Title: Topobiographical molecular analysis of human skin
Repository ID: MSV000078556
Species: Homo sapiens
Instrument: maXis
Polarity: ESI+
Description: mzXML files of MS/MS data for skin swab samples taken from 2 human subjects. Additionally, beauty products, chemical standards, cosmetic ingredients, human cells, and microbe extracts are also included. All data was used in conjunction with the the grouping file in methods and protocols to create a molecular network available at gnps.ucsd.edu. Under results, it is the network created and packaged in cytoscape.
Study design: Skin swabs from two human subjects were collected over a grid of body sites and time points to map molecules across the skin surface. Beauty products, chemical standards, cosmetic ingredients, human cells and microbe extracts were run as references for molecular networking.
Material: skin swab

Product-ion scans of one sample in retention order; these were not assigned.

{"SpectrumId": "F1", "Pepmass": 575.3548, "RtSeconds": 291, "mz": [337.102, 261.108, 387.200, 365.133, 415.230, 227.125, 339.107, 407.132, 229.149, 239.137, 117.000, 199.115, 241.140, 263.117, 575.354, 159.078, 190.784, 228.142, 554.406, 252.115, 261.139, 363.191], "intensity": [100, 52, 33, 22, 13, 12, 12, 11, 10, 10, 10, 10, 10, 10, 10, 9, 9, 9, 9, 9, 9, 9]}

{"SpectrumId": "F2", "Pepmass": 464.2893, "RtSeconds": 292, "mz": [147.116, 387.199, 207.139, 105.069, 327.181, 388.201, 148.119, 119.084, 320.224, 226.146, 208.143, 328.189, 267.164, 138.062, 247.105, 146.996, 117.068, 330.217, 109.028, 175.019, 246.025, 390.979], "intensity": [100, 49, 30, 17, 14, 14, 12, 10, 9, 9, 8, 8, 7, 7, 7, 7, 6, 6, 6, 6, 6, 6]}

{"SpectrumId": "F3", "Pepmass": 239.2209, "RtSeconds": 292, "mz": [163.076, 105.033, 164.077, 104.860, 106.037, 201.166, 127.111, 176.036, 211.204, 167.070, 191.141, 232.060, 116.998, 141.090, 105.066, 119.082, 177.167, 179.176, 151.112, 203.187, 237.149], "intensity": [100, 43, 11, 11, 9, 9, 9, 9, 9, 8, 8, 8, 7, 7, 7, 7, 7, 7, 6, 6, 5]}

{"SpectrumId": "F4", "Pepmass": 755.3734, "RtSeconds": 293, "mz": [143.086, 753.295, 173.097, 196.121, 395.178, 253.156, 221.139, 254.163, 193.096, 195.114, 261.114, 117.084, 219.141, 654.667, 753.426, 215.145, 151.042, 209.142, 410.746, 474.221, 510.562, 605.906], "intensity": [100, 83, 78, 78, 76, 75, 73, 69, 61, 59, 59, 54, 49, 49, 49, 47, 46, 46, 46, 46, 46, 46]}

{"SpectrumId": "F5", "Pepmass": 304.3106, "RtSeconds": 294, "mz": [113.061, 256.259, 191.104, 139.070, 268.267, 143.004, 144.083, 169.081, 203.147, 295.087, 231.071, 267.084, 261.180, 143.083, 181.087, 241.057, 118.082, 133.100, 189.162, 191.056, 218.101, 219.121], "intensity": [100, 95, 92, 75, 67, 60, 60, 57, 57, 57, 55, 55, 52, 50, 50, 50, 47, 47, 47, 47, 47, 47]}

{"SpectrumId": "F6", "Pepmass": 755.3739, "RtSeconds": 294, "mz": [141.068, 253.154, 695.278, 358.260, 411.214, 199.113, 255.142, 614.290, 554.258, 151.081, 455.201, 746.854, 235.148, 753.290, 590.340, 597.682, 382.238, 92.057, 123.082, 195.118, 693.420, 135.122], "intensity": [100, 98, 87, 68, 68, 66, 66, 66, 64, 62, 62, 62, 60, 60, 59, 59, 55, 51, 49, 49, 49, 47]}

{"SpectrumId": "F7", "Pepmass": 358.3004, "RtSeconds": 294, "mz": [163.074, 105.032, 341.242, 159.076, 225.104, 113.069, 160.083, 199.151, 153.101, 184.175, 175.110, 305.173, 109.103, 117.088, 195.134, 342.256, 343.242, 200.205, 319.164, 95.084, 98.975, 165.166], "intensity": [100, 59, 45, 40, 16, 14, 13, 11, 11, 10, 10, 9, 9, 9, 9, 9, 9, 8, 8, 8, 8, 8]}

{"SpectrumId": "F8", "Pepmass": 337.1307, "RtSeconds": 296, "mz": [335.219, 335.187, 95.051, 211.091, 237.173, 195.059, 185.079, 157.023, 287.105, 321.176, 127.082, 150.061, 263.157, 146.102, 147.082, 276.151, 272.203, 291.189, 293.195, 299.080, 320.163, 130.074], "intensity": [100, 39, 30, 28, 27, 26, 26, 25, 25, 25, 24, 24, 24, 23, 23, 23, 22, 22, 22, 22, 22, 21]}

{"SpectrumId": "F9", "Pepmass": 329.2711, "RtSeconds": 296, "mz": [149.060, 130.049, 105.033, 129.066, 147.075, 183.171, 275.200, 157.087, 265.226, 200.199, 139.113, 143.109, 168.100, 122.062, 174.990, 199.098, 93.126, 245.068, 260.089, 327.174, 116.965, 119.086], "intensity": [100, 22, 21, 19, 18, 13, 9, 9, 8, 8, 7, 7, 7, 6, 6, 6, 6, 6, 6, 6, 6, 6]}

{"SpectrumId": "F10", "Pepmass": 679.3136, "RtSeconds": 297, "mz": [365.136, 337.104, 366.140, 438.198, 437.191, 679.315, 339.105, 173.099, 338.111, 354.180, 177.107, 379.226, 107.087, 317.061, 97.105, 426.202, 117.092, 129.091, 261.107, 270.131, 335.182, 417.219], "intensity": [100, 59, 21, 18, 14, 11, 10, 8, 8, 8, 7, 7, 7, 7, 7, 7, 6, 6, 6, 6, 6, 6]}

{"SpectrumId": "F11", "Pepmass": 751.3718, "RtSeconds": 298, "mz": [437.190, 613.277, 438.194, 253.152, 167.084, 614.286, 195.120, 119.082, 235.147, 511.260, 271.162, 493.248, 673.307, 515.226, 105.037, 734.413, 207.114, 117.074, 303.124, 129.063, 143.086, 279.126], "intensity": [100, 29, 29, 24, 15, 15, 15, 12, 12, 12, 11, 11, 11, 11, 10, 10, 10, 10, 10, 9, 9, 9]}

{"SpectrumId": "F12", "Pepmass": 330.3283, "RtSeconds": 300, "mz": [149.060, 105.033, 150.065, 109.105, 105.073, 275.193, 127.109, 172.075, 287.122, 139.113, 106.037, 126.988, 150.144, 218.101, 314.299, 315.258, 118.922, 235.202, 281.153, 294.278, 136.085, 148.933], "intensity": [100, 41, 13, 9, 9, 9, 8, 8, 8, 8, 7, 7, 7, 7, 7, 7, 7, 7, 7, 7, 7, 7]}

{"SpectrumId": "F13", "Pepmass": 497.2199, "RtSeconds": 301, "mz": [261.108, 443.314, 177.135, 495.296, 329.170, 125.095, 303.227, 445.289, 119.095, 143.109, 151.069, 477.248, 159.080, 217.075, 227.173, 278.157, 306.212, 307.184, 267.156, 377.142, 109.074, 190.117], "intensity": [100, 36, 31, 31, 30, 29, 29, 29, 28, 28, 28, 28, 27, 27, 27, 27, 27, 27, 26, 26, 25, 25]}

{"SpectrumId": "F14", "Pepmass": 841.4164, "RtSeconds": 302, "mz": [171.115, 481.226, 221.132, 382.451, 657.993, 482.213, 207.120, 838.427, 192.088, 193.101, 213.132, 373.702, 167.093, 635.367, 117.070, 365.160, 379.246, 421.184, 450.959, 627.712, 631.269, 132.095], "intensity": [100, 85, 78, 65, 65, 61, 59, 59, 57, 57, 57, 57, 54, 54, 52, 52, 52, 52, 52, 52, 52, 50]}

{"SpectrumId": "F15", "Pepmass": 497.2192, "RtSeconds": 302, "mz": [261.110, 337.109, 479.328, 367.169, 338.097, 348.192, 364.162, 492.250, 93.069, 262.115, 438.210, 195.092, 249.081, 317.196, 441.258, 197.094, 209.159, 246.112, 260.079, 335.065, 359.171, 418.162], "intensity": [100, 37, 27, 25, 25, 25, 25, 25, 24, 24, 24, 23, 23, 23, 23, 22, 22, 22, 22, 22, 22, 22]}

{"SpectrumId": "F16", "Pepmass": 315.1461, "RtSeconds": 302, "mz": [149.060, 105.031, 279.230, 106.038, 280.233, 313.214, 184.171, 276.062, 91.065, 233.112, 148.936, 133.103, 150.063, 165.156, 205.153, 264.106, 105.064, 116.998, 182.172, 113.101, 139.077, 141.127], "intensity": [100, 45, 33, 31, 21, 13, 10, 10, 9, 9, 9, 8, 8, 8, 8, 8, 8, 8, 8, 8, 8, 8]}

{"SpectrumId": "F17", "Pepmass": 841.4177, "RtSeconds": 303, "mz": [422.213, 700.309, 837.398, 481.216, 279.174, 541.248, 701.318, 131.087, 91.056, 195.121, 662.285, 133.061, 179.087, 105.071, 203.105, 814.771, 155.086, 135.080, 369.214, 377.206, 159.117, 340.198], "intensity": [100, 92, 79, 77, 73, 73, 73, 71, 65, 60, 60, 56, 56, 55, 55, 53, 50, 48, 47, 47, 44, 44]}

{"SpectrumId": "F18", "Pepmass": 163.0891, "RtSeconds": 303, "mz": [105.034, 106.037, 100.987, 145.133, 140.065], "intensity": [100, 23, 10, 10, 5]}

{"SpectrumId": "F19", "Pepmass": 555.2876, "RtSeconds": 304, "mz": [495.216, 105.069, 135.080, 117.071, 131.087, 553.370, 395.133, 229.077, 301.208, 343.231, 292.147, 129.070, 132.960, 227.179, 96.091, 166.090, 368.241, 437.253, 133.100, 189.090, 233.148, 263.170], "intensity": [100, 84, 78, 71, 57, 55, 48, 47, 47, 47, 45, 43, 43, 43, 41, 41, 41, 41, 40, 40, 40, 40]}

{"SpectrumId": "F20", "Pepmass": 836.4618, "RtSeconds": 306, "mz": [639.297, 459.231, 699.318, 700.330, 640.306, 221.130, 193.114, 129.070, 183.118, 460.244, 520.266, 141.068, 279.172, 759.337, 192.090, 207.122, 169.096, 196.121, 128.066, 399.217, 541.253, 187.119], "intensity": [100, 96, 84, 79, 70, 60, 58, 56, 53, 52, 52, 51, 51, 49, 48, 48, 45, 45, 44, 44, 42, 41]}

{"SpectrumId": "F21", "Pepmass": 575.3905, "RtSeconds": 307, "mz": [337.104, 261.110, 365.136, 227.128, 457.204, 573.303, 539.323, 557.347, 215.916, 109.026, 533.286, 571.759, 369.228, 88.981, 127.113, 366.122, 215.026, 295.224, 321.110, 262.135, 309.201, 325.084], "intensity": [100, 59, 22, 20, 17, 17, 14, 12, 11, 11, 10, 10, 10, 10, 10, 10, 9, 9, 9, 9, 9, 9]}

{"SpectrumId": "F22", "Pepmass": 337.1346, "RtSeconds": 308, "mz": [335.220, 335.181, 284.044, 207.060, 126.983, 182.078, 219.133, 251.140, 111.026, 105.031, 277.315, 321.203, 178.992, 233.091, 257.070, 295.111, 149.059, 197.008, 232.803, 313.094, 317.220], "intensity": [100, 42, 32, 30, 28, 26, 26, 26, 25, 24, 24, 24, 23, 23, 23, 23, 22, 22, 22, 22, 19]}

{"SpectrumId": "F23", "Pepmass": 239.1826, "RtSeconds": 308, "mz": [163.075, 105.033, 186.114, 164.077, 221.083, 229.044, 109.100, 222.101, 197.010, 99.076, 225.092, 233.067, 131.003, 156.966, 212.120, 107.091, 109.061, 221.157, 106.036], "intensity": [100, 49, 11, 11, 9, 9, 9, 9, 8, 8, 8, 8, 7, 7, 7, 7, 7, 7, 7]}

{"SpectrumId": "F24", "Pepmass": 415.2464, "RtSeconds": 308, "mz": [119.085, 135.079, 107.085, 136.088, 120.088, 273.162, 103.058, 133.065, 185.082, 205.059, 207.145, 243.201, 413.271, 132.059, 320.195, 322.159, 97.969, 105.068, 147.068, 209.152, 234.042, 236.167], "intensity": [100, 29, 16, 12, 10, 9, 8, 7, 7, 7, 7, 7, 7, 7, 7, 7, 7, 7, 7, 7, 7, 7]}

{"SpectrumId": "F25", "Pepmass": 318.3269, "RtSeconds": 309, "mz": [316.320, 282.279, 300.291, 283.278, 149.058, 106.037, 106.086, 150.062, 301.289, 119.084, 287.186, 169.127, 270.216, 117.002, 107.089, 88.122, 95.086, 281.210, 105.027, 177.097, 285.111, 107.027], "intensity": [100, 28, 22, 15, 15, 13, 13, 9, 9, 8, 8, 7, 7, 7, 7, 6, 6, 6, 6, 6, 6, 6]}

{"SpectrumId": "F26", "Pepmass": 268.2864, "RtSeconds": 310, "mz": [178.056, 236.085, 245.091, 169.051, 98.974, 135.080, 108.085, 91.053, 160.042, 197.075, 254.099, 118.060, 242.123, 107.088, 136.083, 205.070, 114.036, 203.017, 227.086, 156.043, 161.068, 169.114], "intensity": [100, 73, 63, 45, 31, 30, 23, 22, 22, 22, 20, 18, 18, 18, 18, 18, 17, 17, 17, 16, 16, 16]}

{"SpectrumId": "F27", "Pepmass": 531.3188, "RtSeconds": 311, "mz": [119.086, 133.065, 397.202, 263.130, 105.069, 411.183, 211.131, 199.112, 398.201, 116.080, 135.077, 264.131, 237.168, 412.174, 307.115, 253.153, 120.088, 259.096, 471.156, 104.059, 151.073, 164.982], "intensity": [100, 26, 14, 12, 11, 11, 10, 9, 9, 9, 8, 8, 7, 7, 6, 6, 6, 6, 5, 5, 5, 5]}

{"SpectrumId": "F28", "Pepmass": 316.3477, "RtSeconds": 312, "mz": [149.060, 105.033, 150.064, 279.229, 283.201, 209.122, 259.089, 121.104, 137.129, 155.105, 237.109, 285.134, 138.073, 185.055, 247.126, 97.981, 106.076, 131.089, 135.080, 169.121, 253.145, 274.182], "intensity": [100, 25, 23, 11, 7, 5, 5, 5, 4, 4, 4, 4, 4, 4, 4, 4, 4, 4, 4, 4, 4, 4]}

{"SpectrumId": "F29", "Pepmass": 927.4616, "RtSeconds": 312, "mz": [923.015, 437.198, 511.338, 447.219, 627.270, 567.261, 117.066, 247.150, 305.194, 129.069, 365.211, 687.290, 168.089, 366.216, 448.222, 512.343, 91.053, 924.009, 925.055, 925.012, 425.215, 131.080], "intensity": [100, 61, 59, 52, 50, 49, 45, 45, 45, 42, 40, 40, 39, 39, 37, 37, 36, 36, 34, 33, 32, 28]}

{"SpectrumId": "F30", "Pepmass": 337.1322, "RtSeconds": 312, "mz": [335.219, 240.976, 109.069, 317.214, 121.098, 111.043, 253.073, 298.880, 321.177, 246.087, 94.069, 321.235, 151.110, 255.063, 263.150, 281.199, 297.013, 95.051, 101.019, 135.120, 230.204, 311.134], "intensity": [100, 15, 12, 12, 12, 11, 11, 11, 11, 11, 10, 10, 10, 10, 10, 9, 9, 9, 9, 9, 9, 9]}

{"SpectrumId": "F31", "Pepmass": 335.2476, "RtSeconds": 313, "mz": [150.063, 149.060, 333.206, 151.071, 280.231, 277.218, 267.058, 151.051, 263.100, 324.135, 135.124, 115.057, 217.092, 299.049, 332.685, 135.076, 95.049, 167.927, 173.995, 193.120, 194.127, 251.128], "intensity": [100, 87, 67, 46, 45, 40, 32, 31, 31, 31, 29, 28, 28, 28, 28, 26, 25, 25, 25, 25, 25, 25]}

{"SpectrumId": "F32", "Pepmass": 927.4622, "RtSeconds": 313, "mz": [923.007, 507.226, 924.028, 115.057, 627.281, 247.152, 305.193, 447.216, 207.113, 687.305, 185.128, 159.118, 567.263, 568.269, 131.085, 209.132, 628.281, 157.101, 295.155, 117.069, 181.102, 321.923], "intensity": [100, 83, 55, 41, 39, 38, 38, 38, 36, 34, 33, 32, 31, 30, 29, 29, 28, 28, 28, 26, 25, 25]}

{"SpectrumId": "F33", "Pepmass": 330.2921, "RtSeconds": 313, "mz": [149.059, 295.227, 105.033, 123.115, 277.214, 139.112, 150.063, 155.108, 177.126, 259.205, 211.131, 109.099, 124.123, 149.138, 111.080, 147.113, 269.213, 193.125, 153.093, 296.230, 203.192, 107.085], "intensity": [100, 50, 49, 33, 33, 31, 27, 19, 17, 16, 15, 14, 14, 13, 13, 12, 12, 12, 12, 12, 11, 10]}

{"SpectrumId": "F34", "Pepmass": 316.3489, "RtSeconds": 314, "mz": [149.059, 105.032, 281.212, 150.061, 163.074, 280.237, 106.034, 135.083, 282.281, 155.103, 223.133, 259.032, 280.130, 182.994, 211.209, 281.259, 308.698, 95.090, 108.054, 171.096, 187.794, 248.121], "intensity": [100, 33, 14, 12, 10, 10, 9, 7, 6, 6, 6, 6, 6, 6, 6, 6, 6, 6, 6, 6, 6, 6]}

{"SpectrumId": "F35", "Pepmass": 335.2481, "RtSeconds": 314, "mz": [149.059, 150.062, 185.049, 294.245, 255.095, 323.656, 263.212, 269.892, 151.112, 243.108, 314.052, 151.039, 105.033, 106.034, 121.102, 195.142, 171.033, 282.104, 287.115, 300.202, 105.070, 159.113], "intensity": [100, 76, 67, 55, 51, 51, 49, 49, 47, 47, 47, 45, 43, 43, 43, 43, 41, 41, 41, 41, 39, 39]}

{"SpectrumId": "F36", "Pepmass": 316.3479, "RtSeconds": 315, "mz": [163.075, 149.060, 281.211, 105.034, 279.231, 91.056, 164.077, 282.211, 261.219, 263.201, 137.136, 150.063, 189.115, 195.137, 155.109, 106.040, 177.091, 280.225, 262.226, 155.063, 173.137, 191.119], "intensity": [100, 91, 67, 42, 19, 18, 14, 13, 11, 11, 10, 10, 10, 8, 8, 8, 6, 6, 6, 6, 6, 6]}

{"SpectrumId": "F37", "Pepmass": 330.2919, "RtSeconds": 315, "mz": [149.060, 295.229, 105.034, 279.237, 277.214, 150.064, 165.120, 179.141, 139.111, 193.120, 278.209, 301.138, 140.112, 195.138, 107.090, 188.077, 231.219, 117.069, 157.065, 147.116, 163.078, 189.108], "intensity": [100, 29, 21, 14, 13, 10, 10, 8, 8, 8, 8, 7, 6, 6, 6, 6, 6, 5, 5, 5, 5, 5]}

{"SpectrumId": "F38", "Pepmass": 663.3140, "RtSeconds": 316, "mz": [321.109, 365.132, 322.110, 366.140, 259.076, 214.892, 369.197, 425.168, 105.037, 203.093, 564.248, 249.148, 313.696, 445.809, 646.724, 661.379, 119.084, 197.010, 271.047, 337.114, 643.245, 155.095], "intensity": [100, 28, 26, 12, 11, 11, 11, 11, 10, 10, 10, 10, 10, 10, 10, 10, 9, 9, 9, 9, 9, 9]}

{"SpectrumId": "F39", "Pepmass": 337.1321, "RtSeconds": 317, "mz": [335.219, 160.092, 99.045, 334.090, 195.098, 212.068, 335.173, 129.067, 181.159, 201.163, 203.065, 107.085, 154.126, 197.142, 319.157, 294.241, 163.108, 196.110, 291.182, 301.219, 127.073, 267.178], "intensity": [100, 9, 8, 8, 8, 8, 8, 8, 8, 8, 8, 7, 7, 7, 7, 7, 7, 7, 7, 7, 6, 6]}

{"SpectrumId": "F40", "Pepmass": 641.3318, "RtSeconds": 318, "mz": [143.085, 199.145, 259.165, 335.219, 461.217, 581.275, 331.182, 260.172, 337.098, 341.206, 527.927, 434.244, 582.268, 199.120, 619.301, 142.014, 247.170, 281.193, 384.175, 145.100, 242.021, 476.722], "intensity": [100, 64, 61, 57, 52, 52, 39, 36, 34, 34, 33, 31, 31, 30, 30, 29, 29, 29, 29, 28, 28, 28]}

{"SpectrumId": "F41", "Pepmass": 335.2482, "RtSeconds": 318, "mz": [149.059, 150.063, 333.207, 199.098, 329.783, 184.090, 253.095, 96.081, 231.134, 105.032, 119.084, 227.059, 246.127, 262.106, 105.066, 107.083, 213.106, 106.038, 176.012, 168.975, 233.194, 324.776], "intensity": [100, 68, 65, 50, 47, 42, 42, 40, 40, 39, 39, 39, 39, 39, 37, 37, 37, 35, 35, 34, 34, 34]}

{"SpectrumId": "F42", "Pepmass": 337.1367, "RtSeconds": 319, "mz": [335.219, 335.176, 283.083, 303.224, 238.099, 113.095, 194.113, 256.080, 321.210, 179.085, 213.027, 153.022, 199.129, 295.100, 123.080, 223.080, 331.218, 189.077, 195.101, 283.173, 289.218, 318.139], "intensity": [100, 10, 9, 8, 8, 7, 7, 7, 7, 7, 7, 7, 7, 7, 6, 6, 6, 6, 6, 6, 6, 6]}

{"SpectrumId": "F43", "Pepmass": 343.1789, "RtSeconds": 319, "mz": [163.075, 105.034, 164.080, 165.083, 97.033, 128.115, 143.083, 139.075, 215.093, 293.208, 333.128, 111.078, 244.088, 331.226, 171.098, 137.091, 275.200, 296.229, 299.241, 121.069, 123.077, 125.097], "intensity": [100, 27, 16, 13, 6, 6, 6, 6, 6, 6, 6, 6, 6, 6, 6, 5, 5, 5, 5, 5, 5, 5]}

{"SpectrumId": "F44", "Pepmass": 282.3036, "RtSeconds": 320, "mz": [252.270, 263.206, 245.228, 264.264, 280.193, 125.057, 151.115, 232.105, 213.080, 156.172, 209.182, 153.128, 183.142, 207.171, 151.071, 189.019, 189.159, 211.206, 217.022, 237.192, 249.049, 257.067], "intensity": [100, 49, 40, 40, 35, 31, 31, 31, 28, 27, 27, 26, 26, 26, 25, 25, 25, 25, 25, 25, 25, 25]}

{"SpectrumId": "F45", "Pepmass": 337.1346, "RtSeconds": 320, "mz": [335.218, 172.127, 220.173, 269.112, 96.062, 149.054, 275.194, 296.048, 154.030, 105.062, 171.960, 248.162, 264.242, 188.137, 198.109, 206.174, 128.075, 246.109, 267.042, 301.081, 314.168, 318.224], "intensity": [100, 7, 7, 7, 7, 7, 7, 7, 6, 6, 6, 6, 6, 6, 6, 6, 5, 5, 5, 5, 5, 5]}

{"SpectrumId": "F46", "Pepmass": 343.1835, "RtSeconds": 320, "mz": [163.075, 105.033, 325.199, 164.078, 155.109, 125.095, 183.120, 279.156, 324.160, 211.116, 106.037, 227.127, 237.155, 295.043, 149.073, 137.063, 153.126, 245.161, 189.110, 311.201, 326.240, 327.207], "intensity": [100, 76, 32, 26, 17, 14, 11, 11, 11, 11, 10, 10, 10, 10, 9, 9, 9, 9, 8, 8, 8, 8]}

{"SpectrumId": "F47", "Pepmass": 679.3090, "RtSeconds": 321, "mz": [365.135, 337.103, 366.138, 338.108, 367.156, 208.062, 291.165, 269.151, 366.228, 367.206, 521.278, 524.239, 580.160, 197.049, 281.086, 335.105, 510.709, 249.046, 110.102, 219.003, 405.180, 484.522], "intensity": [100, 57, 31, 15, 10, 6, 6, 6, 6, 6, 6, 6, 6, 5, 5, 5, 5, 5, 5, 5, 5, 5]}

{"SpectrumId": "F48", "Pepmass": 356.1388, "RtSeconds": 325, "mz": [149.060, 105.033, 179.002, 354.076, 197.010, 339.261, 105.074, 239.166, 259.089, 133.098, 267.055, 334.105], "intensity": [100, 16, 6, 6, 4, 4, 4, 3, 3, 3, 3, 3]}

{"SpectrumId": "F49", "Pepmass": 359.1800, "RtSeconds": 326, "mz": [163.075, 149.060, 105.033, 164.079, 150.065, 199.148, 95.086, 106.040, 125.095, 226.080, 242.086, 114.099, 153.128, 245.083, 133.105, 257.217, 279.231, 319.679, 322.248, 341.230, 107.048, 165.082], "intensity": [100, 85, 58, 16, 6, 6, 5, 5, 5, 5, 5, 4, 4, 4, 4, 4, 4, 4, 4, 4, 4, 4]}

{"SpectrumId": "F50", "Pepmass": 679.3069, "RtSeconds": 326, "mz": [365.136, 337.103, 366.139, 338.105, 363.214, 635.186, 363.170, 365.233, 585.981, 204.152, 367.149, 513.680, 227.134, 409.872, 131.048, 242.073, 137.131, 149.056, 309.117, 349.251, 399.075, 400.232], "intensity": [100, 54, 26, 11, 6, 6, 5, 5, 4, 4, 4, 4, 4, 4, 4, 4, 4, 4, 4, 4, 4, 4]}

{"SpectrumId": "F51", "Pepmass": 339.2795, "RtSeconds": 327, "mz": [337.105, 275.157, 110.070], "intensity": [100, 4, 3]}

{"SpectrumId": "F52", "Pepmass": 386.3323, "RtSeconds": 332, "mz": [369.273, 159.077, 341.129, 370.281, 305.109, 211.204, 323.118, 160.081, 141.981, 342.134, 281.147, 349.890, 115.082, 212.216, 359.146, 145.099, 193.122, 198.033, 309.754, 325.117, 109.098, 114.072], "intensity": [100, 47, 38, 35, 34, 20, 19, 15, 12, 10, 9, 9, 9, 9, 8, 8, 8, 8, 8, 8, 8, 8]}

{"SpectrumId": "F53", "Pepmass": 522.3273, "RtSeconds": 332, "mz": [337.271, 149.059, 293.104, 193.084, 294.104, 338.277, 163.074, 337.126, 301.188, 105.036, 221.145, 310.160, 469.327, 339.143, 498.493, 106.039, 107.085, 173.020, 497.482, 259.204, 293.150, 311.127], "intensity": [100, 69, 59, 30, 23, 18, 15, 15, 14, 12, 12, 11, 10, 10, 10, 9, 9, 9, 9, 9, 9, 9]}

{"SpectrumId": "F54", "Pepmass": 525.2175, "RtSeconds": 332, "mz": [337.274, 338.278, 387.258, 261.106, 523.325, 149.059, 383.279, 489.268, 489.358, 91.054, 344.045, 367.139, 159.120, 339.280, 151.161, 286.277, 319.225, 106.051, 210.118, 263.237, 277.183, 285.186], "intensity": [100, 83, 69, 53, 48, 46, 42, 39, 31, 29, 28, 28, 26, 25, 25, 25, 25, 24, 24, 24, 24, 24]}

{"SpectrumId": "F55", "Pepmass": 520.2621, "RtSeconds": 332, "mz": [149.059, 293.100, 193.085, 337.272, 105.033, 338.131, 294.107, 337.127, 163.075, 338.273, 250.910, 150.063, 168.105, 184.073, 293.198, 195.114, 379.815, 441.299, 109.104, 130.078, 203.096, 295.196], "intensity": [100, 80, 49, 44, 29, 21, 19, 17, 13, 13, 12, 12, 11, 11, 11, 9, 9, 9, 9, 9, 9, 9]}

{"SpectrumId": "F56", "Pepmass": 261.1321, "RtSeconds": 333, "mz": [182.046, 130.076, 99.045, 121.067, 241.131, 255.022, 119.019, 191.144], "intensity": [100, 89, 86, 86, 86, 86, 75, 71]}

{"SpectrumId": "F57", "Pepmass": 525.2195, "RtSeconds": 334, "mz": [337.272, 385.265, 489.357, 153.094, 137.084, 324.232, 378.139, 426.349, 200.116, 207.145, 338.278, 151.117, 285.154, 331.160, 358.677, 376.115, 427.282, 428.281, 466.270, 109.065, 117.075, 417.243], "intensity": [100, 97, 79, 68, 66, 66, 66, 66, 63, 63, 63, 61, 61, 61, 61, 61, 61, 61, 61, 58, 58, 58]}

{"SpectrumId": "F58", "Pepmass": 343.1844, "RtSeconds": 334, "mz": [163.076, 105.033, 341.249, 341.133, 164.077, 193.123, 201.086, 243.136, 308.258, 194.121, 106.038, 167.175, 340.242, 136.921, 137.101, 165.082, 190.951, 207.177, 135.083, 325.156, 277.213, 281.216], "intensity": [100, 31, 13, 11, 9, 8, 7, 7, 6, 6, 6, 6, 6, 5, 5, 5, 5, 5, 5, 5, 5, 5]}

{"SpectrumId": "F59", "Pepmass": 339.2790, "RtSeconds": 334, "mz": [337.105, 337.236, 105.034, 328.690, 181.092, 237.752, 299.200, 291.098, 300.111, 299.228], "intensity": [100, 13, 4, 4, 4, 4, 4, 3, 3, 3]}

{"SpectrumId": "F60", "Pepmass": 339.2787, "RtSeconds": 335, "mz": [337.104, 337.230, 237.137, 245.077, 337.199, 206.945, 322.225, 240.079, 265.190, 227.083, 260.172, 279.197, 115.955, 133.068, 91.060, 159.969, 224.016, 247.242, 273.110, 292.892, 306.212, 105.031], "intensity": [100, 7, 5, 5, 5, 4, 4, 4, 4, 4, 4, 4, 4, 4, 3, 3, 3, 3, 3, 3, 3, 3]}
